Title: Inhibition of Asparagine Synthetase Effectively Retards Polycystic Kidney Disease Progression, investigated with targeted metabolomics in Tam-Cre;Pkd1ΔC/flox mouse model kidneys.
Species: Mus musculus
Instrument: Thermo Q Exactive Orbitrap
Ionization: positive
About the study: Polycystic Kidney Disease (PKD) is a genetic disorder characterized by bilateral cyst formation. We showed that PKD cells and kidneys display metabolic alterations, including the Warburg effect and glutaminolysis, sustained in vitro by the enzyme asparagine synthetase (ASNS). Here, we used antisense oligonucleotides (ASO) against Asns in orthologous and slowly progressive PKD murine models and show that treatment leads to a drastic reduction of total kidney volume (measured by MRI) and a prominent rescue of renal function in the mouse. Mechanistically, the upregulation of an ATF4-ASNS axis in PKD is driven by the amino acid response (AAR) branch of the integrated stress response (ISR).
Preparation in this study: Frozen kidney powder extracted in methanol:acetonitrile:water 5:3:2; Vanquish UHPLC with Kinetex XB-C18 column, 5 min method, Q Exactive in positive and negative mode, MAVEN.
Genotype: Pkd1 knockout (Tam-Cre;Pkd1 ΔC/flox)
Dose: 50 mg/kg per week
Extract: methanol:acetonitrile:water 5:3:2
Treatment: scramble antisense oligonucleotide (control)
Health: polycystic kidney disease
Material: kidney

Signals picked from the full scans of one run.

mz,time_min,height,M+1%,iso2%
111.023,4.09,2.2e5,-,-
404.816,4.09,1.1e5,-,-
155.987,4.09,9.7e4,-,-
107.020,4.09,2.6e5,-,-
224.992,4.09,1.3e5,-,-
182.980,4.09,9.5e4,-,-
135.970,4.09,8.1e4,-,-
235.960,4.09,6.8e4,-,-
98.016,4.10,2.7e5,-,-
101.012,4.10,1.2e5,-,-
169.998,4.10,9.7e4,-,-
83.039,4.10,7.1e4,-,-
91.028,4.10,6.8e4,-,-
420.041,4.10,6.6e4,-,-
90.526,4.10,1.5e6,-,-
68.993,4.10,1.1e6,-,-
110.519,4.10,7.9e5,-,-
149.988,4.11,2.3e5,-,-
131.035,4.11,9.5e4,-,-
77.999,4.11,1.5e6,-,-
171.993,4.11,1.3e6,-,-
89.011,4.11,1.6e5,-,-
143.959,4.11,1.5e5,-,-
191.962,4.11,9.0e4,-,-
158.003,4.12,9.6e5,-,-
276.897,4.12,3.4e5,-,-
217.998,4.12,1.3e5,-,-
108.518,4.12,1.3e5,-,-
111.985,4.12,6.6e4,-,-
167.999,4.12,7.6e5,-,-
113.029,4.12,1.2e5,-,-
69.994,4.12,7.8e4,-,-
176.972,4.13,9.6e5,-,-
172.956,4.13,9.3e5,-,-
111.018,4.13,7.9e4,-,-
186.956,4.13,1.6e6,-,-
184.986,4.13,1.2e6,-,-
227.983,4.13,2.2e5,-,-
112.528,4.14,1.3e6,-,-
113.029,4.14,9.5e4,-,-
182.991,4.14,8.1e4,-,-
78.500,4.14,8.0e4,-,-
67.996,4.14,6.7e4,-,-
105.520,4.15,4.3e5,-,-
98.514,4.15,3.5e5,-,-
294.863,4.15,1.0e5,-,-
119.014,4.15,5.3e5,-,-
114.972,4.15,2.5e5,-,-
107.020,4.15,2.0e5,-,-
113.967,4.15,9.9e4,-,-
155.987,4.15,7.1e4,-,-
68.993,4.15,8.5e5,-,-
98.510,4.16,3.5e5,-,-
190.993,4.16,9.0e4,-,-
249.957,4.16,7.8e4,-,-
184.986,4.17,9.7e5,-,-
109.524,4.17,2.0e5,-,-
200.991,4.17,1.2e5,-,-
143.959,4.17,1.0e5,-,-
172.996,4.17,7.7e4,-,-
224.128,4.17,6.9e4,-,-
112.528,4.18,1.2e6,-,-
113.029,4.18,1.2e5,-,-
117.028,4.18,1.2e5,-,-
101.012,4.19,8.5e4,-,-
77.999,4.19,1.1e6,-,-
176.972,4.19,9.2e5,4,-
81.521,4.19,6.5e5,-,-
304.892,4.19,3.9e5,-,-
107.020,4.19,2.1e5,-,-
98.016,4.19,1.4e5,-,-
193.930,4.19,7.1e4,-,-
199.975,4.20,8.3e4,-,-
197.992,4.21,1.2e5,-,-
90.526,4.21,1.2e6,-,-
90.507,4.22,7.1e5,-,-
181.996,4.22,9.6e4,-,-
187.960,4.22,8.5e4,-,-
108.518,4.23,1.4e5,-,-
112.520,4.23,1.7e5,-,-
77.999,4.24,9.1e5,-,-
158.003,4.24,7.8e5,-,-
162.998,4.24,1.5e5,-,-
176.972,4.24,8.2e5,-,-
113.029,4.25,9.3e4,-,-
176.972,4.26,9.4e5,-,-
112.520,4.26,1.7e5,-,-
90.526,4.26,1.2e6,-,-
108.518,4.26,1.1e5,-,-
143.959,4.26,8.7e4,-,-
68.993,4.27,5.4e5,-,-
113.029,4.28,9.8e4,-,-
158.003,4.29,7.4e5,-,-
118.528,4.29,9.9e5,-,-
119.086,4.29,5.5e5,-,-
112.520,4.29,1.6e5,-,-
90.009,4.30,9.1e5,-,-
181.996,4.30,7.3e4,-,-
77.999,4.30,7.2e5,-,-
90.526,4.31,1.3e6,-,-
184.986,4.33,5.1e5,-,-
107.020,4.33,1.3e5,-,-
156.991,4.34,2.8e5,-,-
118.528,4.36,8.0e5,-,-
102.034,4.36,7.1e5,3,-
172.956,4.36,4.8e5,-,-
171.993,4.37,9.3e5,5,-
77.999,4.37,5.2e5,-,-
170.469,4.38,7.6e4,-,-
102.034,4.40,6.4e5,-,-
85.076,4.42,7.3e4,-,-
119.029,4.44,6.7e4,-,-
112.520,4.45,7.6e4,-,-
102.034,4.47,5.0e5,-,-
158.965,4.47,7.0e4,-,-
112.520,4.54,6.9e4,-,-
111.020,4.55,1.6e6,-,-
99.513,4.76,1.5e6,-,-
84.045,4.81,6.6e5,-,-
99.014,4.81,4.3e5,-,-
110.522,4.82,1.4e5,-,-
99.014,4.87,3.9e5,-,-
99.512,4.87,1.7e6,-,-
99.014,4.88,3.9e5,-,-
99.014,4.94,4.0e5,-,-
